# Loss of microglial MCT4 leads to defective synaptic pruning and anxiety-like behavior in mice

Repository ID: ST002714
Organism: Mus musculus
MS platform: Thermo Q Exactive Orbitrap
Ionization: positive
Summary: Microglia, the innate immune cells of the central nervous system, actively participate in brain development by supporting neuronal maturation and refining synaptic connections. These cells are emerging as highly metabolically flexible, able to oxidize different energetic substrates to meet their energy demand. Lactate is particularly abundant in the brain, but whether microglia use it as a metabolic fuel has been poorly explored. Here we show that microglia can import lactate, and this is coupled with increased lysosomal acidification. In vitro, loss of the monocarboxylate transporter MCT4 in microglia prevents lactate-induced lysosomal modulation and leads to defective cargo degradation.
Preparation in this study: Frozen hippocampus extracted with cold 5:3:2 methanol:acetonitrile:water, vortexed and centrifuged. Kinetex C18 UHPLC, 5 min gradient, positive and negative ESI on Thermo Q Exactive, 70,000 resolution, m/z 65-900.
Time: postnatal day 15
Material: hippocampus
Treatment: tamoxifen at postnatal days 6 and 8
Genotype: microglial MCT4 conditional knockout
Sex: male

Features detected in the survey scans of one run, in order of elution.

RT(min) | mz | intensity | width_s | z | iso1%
0.29 | 143.959 | 4.7e4 | 12 | - | -
0.29 | 99.516 | 4.3e4 | 4 | - | -
0.29 | 124.041 | 3.6e4 | 2 | - | -
0.29 | 169.998 | 3.5e4 | 5 | - | -
0.29 | 119.025 | 2.9e4 | 3 | - | -
0.29 | 226.016 | 2.9e4 | 3 | - | -
0.31 | 213.185 | 3.3e4 | 7 | - | -
0.31 | 138.055 | 2.6e4 | 2 | - | -
0.31 | 110.017 | 1.9e5 | 10 | - | -
0.31 | 154.984 | 1.7e5 | 7 | - | -
0.31 | 154.985 | 1.6e5 | 8 | - | -
0.31 | 111.537 | 4.0e4 | 3 | - | -
0.31 | 282.905 | 3.5e4 | 3 | - | -
0.31 | 157.123 | 3.3e4 | 4 | - | -
0.31 | 326.920 | 3.3e4 | 3 | - | -
0.31 | 169.009 | 3.2e4 | 8 | - | -
0.31 | 132.066 | 3.2e4 | 12 | - | -
0.31 | 121.027 | 2.9e4 | 4 | - | -
0.31 | 260.924 | 2.6e4 | 3 | - | -
0.32 | 131.969 | 4.7e4 | 13 | - | -
0.32 | 89.002 | 3.1e4 | 4 | - | -
0.32 | 199.133 | 3.1e4 | 7 | - | -
0.32 | 199.170 | 2.8e4 | 5 | - | -
0.33 | 168.010 | 4.0e4 | 14 | - | -
0.33 | 82.519 | 3.5e4 | 4 | - | -
0.33 | 109.065 | 3.1e4 | 5 | - | -
0.33 | 126.028 | 3.1e4 | 12 | - | -
0.33 | 91.529 | 3.0e4 | 5 | - | -
0.34 | 68.993 | 3.7e5 | 9 | - | -
0.34 | 124.544 | 4.8e4 | 15 | - | -
0.34 | 107.031 | 3.1e4 | 3 | - | -
0.34 | 305.245 | 2.9e4 | 2 | - | -
0.35 | 133.975 | 1.2e5 | 5 | - | -
0.35 | 183.982 | 5.8e4 | 26 | - | -
0.35 | 119.014 | 4.3e4 | 9 | - | -
0.35 | 181.084 | 4.1e4 | 11 | - | -
0.35 | 112.956 | 4.0e4 | 13 | - | -
0.35 | 97.040 | 3.7e4 | 16 | - | -
0.35 | 236.957 | 3.2e4 | 4 | - | -
0.35 | 188.979 | 3.1e4 | 4 | - | -
0.36 | 234.170 | 3.2e4 | 3 | - | -
0.36 | 212.001 | 3.0e4 | 4 | - | -
0.36 | 143.107 | 2.9e4 | 5 | - | -
0.36 | 89.071 | 2.8e4 | 5 | - | -
0.36 | 131.979 | 5.1e4 | 3 | - | -
0.36 | 131.082 | 4.0e4 | 10 | - | -
0.36 | 140.982 | 3.9e4 | 24 | - | -
0.36 | 123.965 | 3.5e4 | 2 | - | -
0.36 | 225.131 | 3.2e4 | 3 | - | -
0.36 | 129.091 | 3.2e4 | 19 | - | -
0.36 | 184.486 | 2.9e4 | 3 | - | -
0.37 | 104.532 | 5.0e4 | 8 | - | -
0.37 | 247.965 | 3.9e4 | 5 | - | -
0.37 | 235.960 | 3.7e4 | 4 | - | -
0.37 | 120.015 | 3.3e4 | 6 | - | -
0.37 | 200.991 | 3.0e4 | 2 | - | -
0.37 | 208.944 | 2.9e4 | 2 | - | -
0.39 | 112.520 | 5.3e4 | 5 | - | -
0.39 | 133.975 | 1.1e5 | 2 | - | -
0.39 | 181.123 | 5.4e4 | 13 | - | -
0.39 | 94.521 | 5.2e4 | 12 | - | -
0.39 | 112.510 | 5.0e4 | 6 | - | -
0.39 | 269.921 | 4.4e4 | 7 | - | -
0.39 | 167.006 | 3.8e4 | 2 | - | -
0.39 | 125.972 | 3.3e4 | 6 | - | -
0.39 | 227.128 | 3.3e4 | 3 | - | -
0.39 | 161.973 | 3.3e4 | 3 | - | -
0.39 | 231.971 | 3.3e4 | 2 | - | -
0.39 | 132.531 | 3.3e4 | 7 | - | -
0.39 | 125.982 | 3.3e4 | 7 | - | -
0.39 | 164.067 | 3.2e4 | 2 | - | -
0.39 | 138.055 | 2.9e4 | 3 | - | -
0.39 | 119.957 | 2.9e4 | 3 | - | -
0.39 | 119.014 | 2.8e4 | 2 | - | -
0.39 | 141.979 | 2.8e4 | 4 | - | -
0.40 | 84.960 | 3.3e5 | 28 | - | -
0.40 | 154.984 | 1.4e5 | 4 | - | -
0.40 | 180.471 | 4.0e4 | 4 | - | -
0.40 | 124.087 | 3.7e4 | 9 | - | -
0.40 | 173.117 | 3.4e4 | 13 | - | -
0.40 | 131.997 | 3.3e4 | 10 | - | -
0.40 | 111.055 | 3.1e4 | 14 | - | -
0.40 | 228.232 | 2.9e4 | 5 | - | -
0.40 | 130.492 | 5.1e4 | 11 | - | -
0.40 | 131.979 | 4.4e4 | 3 | - | -
0.40 | 133.979 | 4.2e4 | 6 | - | -
0.40 | 111.537 | 3.6e4 | 3 | - | -
0.41 | 117.970 | 2.9e4 | 2 | - | -
0.41 | 79.520 | 1.4e5 | 17 | - | -
0.41 | 110.009 | 4.0e4 | 6 | - | -
0.41 | 118.065 | 3.1e4 | 3 | - | -
0.41 | 107.951 | 2.7e4 | 5 | - | -
0.42 | 135.946 | 3.0e4 | 3 | - | -
0.42 | 199.169 | 2.7e4 | 3 | - | -
0.42 | 224.996 | 2.7e4 | 4 | - | -
0.43 | 100.029 | 3.1e4 | 2 | - | -
0.43 | 118.032 | 3.6e4 | 20 | - | -
0.44 | 132.066 | 3.4e4 | 2 | - | -
0.44 | 82.022 | 2.5e5 | 7 | - | -
0.44 | 112.519 | 5.4e4 | 3 | - | -
0.44 | 326.920 | 4.6e4 | 9 | - | -
0.44 | 226.016 | 4.1e4 | 9 | - | -
0.44 | 112.510 | 3.8e4 | 2 | - | -
0.44 | 196.040 | 3.5e4 | 6 | - | -
0.44 | 78.500 | 3.5e4 | 3 | - | -
0.44 | 199.076 | 3.2e4 | 5 | - | -
0.44 | 143.107 | 3.1e4 | 2 | - | -
0.45 | 183.986 | 1.5e5 | 6 | - | -
0.45 | 133.975 | 1.1e5 | 4 | - | -
0.45 | 106.029 | 5.2e4 | 13 | - | -
0.45 | 131.979 | 4.8e4 | 5 | - | -
0.45 | 153.128 | 4.2e4 | 2 | - | -
0.45 | 129.959 | 3.4e4 | 9 | - | -
0.45 | 122.097 | 3.4e4 | 5 | - | -
0.45 | 167.006 | 3.2e4 | 4 | - | -
0.45 | 169.998 | 3.1e4 | 10 | - | -
0.45 | 158.081 | 3.1e4 | 3 | - | -
0.45 | 68.993 | 3.6e5 | 6 | - | -
0.45 | 131.969 | 4.9e4 | 3 | - | -
0.45 | 115.029 | 4.7e4 | 27 | - | -
0.45 | 67.996 | 4.0e4 | 4 | - | -
0.45 | 269.247 | 2.9e4 | 5 | - | -
0.46 | 119.025 | 3.2e4 | 2 | - | -
0.46 | 87.055 | 3.1e4 | 5 | - | -
0.46 | 126.537 | 3.1e4 | 3 | - | -
0.46 | 112.021 | 3.0e4 | 3 | - | -
0.46 | 257.967 | 2.8e4 | 5 | - | -
0.46 | 85.076 | 1.2e5 | 5 | - | -
0.46 | 112.520 | 5.3e4 | 6 | - | -
0.46 | 164.136 | 4.1e4 | 5 | - | -
0.46 | 89.002 | 3.9e4 | 3 | - | -
0.46 | 137.096 | 3.5e4 | 7 | - | -
0.46 | 208.944 | 3.2e4 | 2 | - | -
0.46 | 129.066 | 2.6e4 | 2 | - | -
0.47 | 87.092 | 6.9e4 | 3 | - | -
0.47 | 131.979 | 5.9e4 | 5 | - | -
0.47 | 182.996 | 4.9e4 | 13 | - | -
0.47 | 138.991 | 4.4e4 | 5 | - | -
0.47 | 197.154 | 4.0e4 | 2 | - | -
0.47 | 212.001 | 3.8e4 | 4 | - | -
0.47 | 209.970 | 3.6e4 | 7 | - | -
0.47 | 140.991 | 3.5e4 | 3 | - | -
0.47 | 161.973 | 3.4e4 | 5 | - | -
0.47 | 201.973 | 3.2e4 | 5 | - | -
0.47 | 91.529 | 3.1e4 | 2 | - | -
0.47 | 128.046 | 3.0e4 | 4 | - | -
0.47 | 300.921 | 3.0e4 | 4 | - | -
0.47 | 157.123 | 2.7e4 | 7 | - | -
0.47 | 287.980 | 2.6e4 | 2 | - | -
0.48 | 121.101 | 3.5e4 | 19 | - | -
0.49 | 133.974 | 7.0e4 | 2 | - | -
0.49 | 98.523 | 4.0e4 | 2 | - | -
0.49 | 261.917 | 3.6e4 | 4 | - | -
0.49 | 130.050 | 3.1e4 | 3 | - | -
0.49 | 157.994 | 2.7e4 | 2 | - | -
0.49 | 88.525 | 4.9e4 | 23 | - | -
0.50 | 170.961 | 4.4e4 | 10 | - | -
0.50 | 106.992 | 4.4e4 | 15 | - | -
0.50 | 141.964 | 4.2e4 | 3 | - | -
0.50 | 153.033 | 3.8e4 | 10 | - | -
0.50 | 109.065 | 3.4e4 | 2 | - | -
0.50 | 142.956 | 3.4e4 | 3 | - | -
0.50 | 227.128 | 3.2e4 | 4 | - | -
0.50 | 231.971 | 2.9e4 | 3 | - | -
0.50 | 72.045 | 2.8e4 | 5 | - | -
0.50 | 126.055 | 2.3e4 | 2 | - | -
0.50 | 173.079 | 5.1e4 | 16 | - | -
0.50 | 103.532 | 3.9e4 | 6 | - | -
0.50 | 145.990 | 3.8e4 | 25 | - | -
0.50 | 181.123 | 3.6e4 | 3 | - | -
0.50 | 132.066 | 3.0e4 | 2 | - | -
0.51 | 100.033 | 2.2e5 | 3 | - | -
0.51 | 113.036 | 6.1e4 | 10 | - | -
0.51 | 157.029 | 4.2e4 | 5 | - | -
0.51 | 138.055 | 2.4e4 | 3 | - | -
0.52 | 123.965 | 3.2e4 | 7 | - | -
0.53 | 127.972 | 4.5e4 | 6 | - | -
0.53 | 323.888 | 3.7e4 | 6 | - | -
0.53 | 199.133 | 3.4e4 | 4 | - | -
0.53 | 69.070 | 3.3e4 | 3 | - | -
0.53 | 139.497 | 2.9e4 | 3 | - | -
0.53 | 133.979 | 3.2e4 | 2 | - | -
0.53 | 105.021 | 2.8e4 | 3 | - | -
0.54 | 131.980 | 4.9e4 | 3 | - | -
0.54 | 100.033 | 1.9e5 | 3 | - | -
0.54 | 116.524 | 5.2e4 | 2 | - | -
0.54 | 140.982 | 3.8e4 | 3 | - | -
0.55 | 140.952 | 4.2e4 | 6 | - | -
0.55 | 180.160 | 3.6e4 | 4 | - | -
0.55 | 124.087 | 3.5e4 | 3 | - | -
0.55 | 104.512 | 3.2e4 | 4 | - | -
0.55 | 82.519 | 3.1e4 | 3 | - | -
0.55 | 236.957 | 3.0e4 | 3 | - | -
0.55 | 88.509 | 3.4e5 | 13 | - | -
0.55 | 182.977 | 1.4e5 | 6 | - | -
0.56 | 77.999 | 7.7e5 | 10 | - | -
0.56 | 203.223 | 5.1e5 | 2 | - | -
0.56 | 123.049 | 1.6e5 | 3 | - | -
0.56 | 89.008 | 1.1e5 | 6 | - | -
0.56 | 141.953 | 7.5e4 | 21 | - | -
